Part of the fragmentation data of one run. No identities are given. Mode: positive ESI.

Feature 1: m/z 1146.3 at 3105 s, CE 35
327.1;0.20
355.3;0.24
429.0;0.86
429.9;0.17
503.2;0.23
576.8;0.25
650.7;0.28
746.7;0.23
853.5;0.19
1000.6;0.17
1094.4;0.19
1110.3;1.00
1111.3;0.57
1128.4;0.31

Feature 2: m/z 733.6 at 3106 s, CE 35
553.6;0.03
570.6;0.54
571.5;1.00

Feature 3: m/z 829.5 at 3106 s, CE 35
333.4;0.08
453.3;0.03
519.3;1.00
520.3;0.03
551.4;0.47
667.5;0.02
717.6;0.03
731.5;0.07
771.6;0.02

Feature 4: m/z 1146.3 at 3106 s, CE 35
329.4;0.26
333.3;0.20
355.1;0.31
429.2;1.00
499.7;0.26
542.4;0.23
591.3;0.39
694.5;0.20
1087.5;0.21
1100.6;0.24
1109.8;0.79
1110.7;0.98
1111.6;0.24
1129.9;0.43

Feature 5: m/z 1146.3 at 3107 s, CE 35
429.0;0.23
515.7;0.24
667.4;0.22
827.5;0.25
841.6;0.39
869.0;0.24
869.9;0.25
957.6;0.35
1073.6;0.32
1087.6;0.25
1103.1;0.27
1112.7;1.00
1116.5;0.25
1129.9;0.57

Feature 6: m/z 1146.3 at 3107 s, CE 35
483.3;0.53
559.6;0.44
584.3;0.29
675.4;0.34
771.5;0.44
849.6;0.73
917.8;0.29
933.8;0.42
953.8;0.29
957.7;0.29
1092.0;0.39
1110.3;1.00
1110.9;0.46
1114.0;0.44

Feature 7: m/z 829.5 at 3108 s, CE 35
333.3;0.09
453.3;0.04
519.4;1.00
520.3;0.25
551.4;0.52
552.4;0.15
731.4;0.07
732.6;0.03
771.6;0.04

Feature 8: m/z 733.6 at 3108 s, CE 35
455.4;0.06
519.5;0.18
552.5;0.03
553.7;0.07
570.5;0.67
571.4;1.00
599.4;0.02
621.1;0.08
621.7;0.14
647.4;0.03
659.5;0.02
714.5;0.07
715.5;0.10

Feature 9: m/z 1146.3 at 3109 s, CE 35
429.2;0.76
503.2;0.14
723.4;0.15
749.4;0.16
756.5;0.13
795.6;0.15
912.9;0.13
956.4;0.14
1088.1;0.17
1093.3;0.15
1094.5;0.21
1110.6;1.00
1111.6;0.25
1129.6;0.16

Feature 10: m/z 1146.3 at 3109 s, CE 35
411.3;0.42
431.3;0.38
497.4;0.49
502.9;0.43
635.5;0.40
757.9;0.48
802.5;0.45
873.1;0.39
948.1;0.58
1003.3;0.75
1027.7;0.39
1087.9;0.96
1111.3;1.00
1112.7;0.47

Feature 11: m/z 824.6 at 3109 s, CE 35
519.6;0.19
529.5;0.16
547.4;0.29
569.5;1.00
651.1;0.17
681.7;0.39
682.8;0.39
683.7;0.28
700.0;0.14
739.8;0.20
778.6;0.16
779.7;0.26
805.6;0.52
806.5;0.30

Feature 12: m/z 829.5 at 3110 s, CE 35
333.4;0.07
453.4;0.04
519.4;1.00
520.4;0.29
551.4;0.58
552.4;0.17
717.5;0.02
731.5;0.07
732.5;0.03
771.5;0.04

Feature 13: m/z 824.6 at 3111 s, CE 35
497.5;0.34
528.5;0.42
569.4;1.00
637.2;0.35
682.7;0.90
683.5;0.76
711.6;0.39
764.3;0.40
769.8;0.34
778.5;0.69
779.6;0.43
788.5;0.38
805.5;0.86
806.6;0.62

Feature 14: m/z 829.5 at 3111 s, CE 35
333.3;0.06
453.3;0.04
519.4;1.00
520.4;0.21
551.4;0.49
552.4;0.14
717.5;0.02
731.5;0.07
732.6;0.02
771.5;0.03

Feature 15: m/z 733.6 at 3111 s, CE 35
443.4;0.03
455.4;0.22
456.4;0.03
519.4;0.20
553.6;0.06
569.7;0.05
570.4;0.63
571.4;1.00
599.5;0.05
620.8;0.04
621.5;0.32
645.4;0.03
714.6;0.09
715.5;0.10

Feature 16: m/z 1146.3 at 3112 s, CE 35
341.2;0.37
355.4;0.56
401.1;0.37
429.1;0.39
533.0;0.36
615.6;0.43
616.8;0.40
768.9;0.33
1068.3;0.36
1102.9;0.49
1106.7;0.62
1110.4;1.00
1111.7;0.38
1128.9;0.94

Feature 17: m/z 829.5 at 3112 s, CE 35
333.4;0.08
453.4;0.04
493.5;0.04
519.4;1.00
520.5;0.25
551.4;0.60
552.4;0.15
667.6;0.03
731.5;0.08
771.4;0.03

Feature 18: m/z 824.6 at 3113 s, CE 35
365.4;0.14
497.4;0.18
529.3;0.20
569.4;1.00
593.5;0.12
681.7;0.55
682.9;0.22
721.9;0.12
739.7;0.16
765.8;0.13
777.8;0.13
779.6;0.20
805.9;0.42
806.8;0.22

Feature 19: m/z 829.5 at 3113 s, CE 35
333.3;0.07
453.3;0.03
519.4;1.00
520.4;0.31
551.4;0.60
552.4;0.21
717.6;0.02
731.5;0.07
732.6;0.04
771.6;0.03

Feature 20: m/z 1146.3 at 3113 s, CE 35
355.2;0.44
429.0;1.00
760.5;0.25
857.6;0.19
863.0;0.21
863.9;0.21
868.6;0.19
961.2;0.24
1016.5;0.27
1029.8;0.23
1109.5;0.20
1110.6;0.97
1112.1;0.28
1128.5;0.18

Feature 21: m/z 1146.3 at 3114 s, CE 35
429.1;0.36
430.0;0.99
720.8;0.35
750.8;0.41
787.8;0.43
935.8;0.40
986.0;0.38
1027.7;0.45
1101.7;0.41
1103.8;0.56
1111.2;1.00
1112.2;0.51
1129.5;0.72
1130.5;0.66

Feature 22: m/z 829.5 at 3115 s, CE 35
333.3;0.08
453.4;0.04
519.4;1.00
520.4;0.28
551.3;0.71
552.4;0.20
667.5;0.02
717.7;0.02
731.5;0.07
732.5;0.02
757.5;0.02
771.6;0.04

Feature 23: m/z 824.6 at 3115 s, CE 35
497.6;0.28
519.5;0.21
569.4;1.00
653.6;0.16
681.6;0.20
682.6;0.22
701.7;0.12
711.3;0.19
739.7;0.24
765.8;0.12
788.0;0.12
789.1;0.22
805.6;0.21
806.6;0.28

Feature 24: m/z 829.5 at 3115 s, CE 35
333.3;0.06
453.3;0.04
493.4;0.03
519.4;1.00
520.4;0.25
551.4;0.69
552.4;0.19
731.5;0.07
732.5;0.03
771.5;0.05

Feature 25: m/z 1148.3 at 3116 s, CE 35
341.0;0.42
356.1;0.41
429.3;0.45
431.0;0.42
481.7;0.36
581.8;0.35
826.8;0.44
855.7;0.66
1021.8;0.43
1072.1;0.49
1088.9;0.62
1104.6;0.41
1111.9;1.00
1129.5;0.38

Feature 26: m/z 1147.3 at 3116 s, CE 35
430.0;0.38
445.3;0.43
744.8;0.31
849.9;0.31
853.0;0.46
972.5;0.28
979.0;0.46
1093.5;0.37
1095.7;0.27
1101.9;0.35
1110.7;0.37
1111.4;0.29
1116.1;0.30
1128.8;1.00

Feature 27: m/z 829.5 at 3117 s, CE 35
333.3;0.08
453.4;0.04
493.4;0.03
519.4;1.00
520.4;0.26
551.4;0.88
552.4;0.19
731.5;0.07
771.6;0.05
809.5;0.03

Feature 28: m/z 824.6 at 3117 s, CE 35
497.4;0.43
519.5;0.26
529.4;0.19
547.7;0.22
569.5;1.00
681.6;0.26
682.5;0.34
739.6;0.37
750.4;0.25
771.2;0.19
778.7;0.18
780.5;0.22
805.7;0.34
806.7;0.39

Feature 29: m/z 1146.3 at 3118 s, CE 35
326.1;0.51
355.5;0.75
428.6;0.53
633.1;0.69
906.9;0.53
933.9;0.72
958.2;0.49
1000.8;0.88
1095.1;0.42
1110.0;0.90
1110.6;0.64
1111.6;0.42
1114.7;1.00
1129.7;0.43

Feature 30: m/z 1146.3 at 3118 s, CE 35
371.4;0.41
428.8;0.47
503.3;0.73
504.0;0.53
619.6;0.49
784.0;0.43
805.3;0.42
869.6;0.40
891.6;0.59
973.8;0.78
1017.6;0.87
1087.6;0.63
1111.1;0.35
1111.8;1.00

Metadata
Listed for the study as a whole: Medicago truncatula, blank sample
MS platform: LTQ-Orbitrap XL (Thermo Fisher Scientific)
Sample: treatment: 15N-labeled; organism: Medicago truncatula; tissue: shoot; cultivar: Jemalong A17
Project: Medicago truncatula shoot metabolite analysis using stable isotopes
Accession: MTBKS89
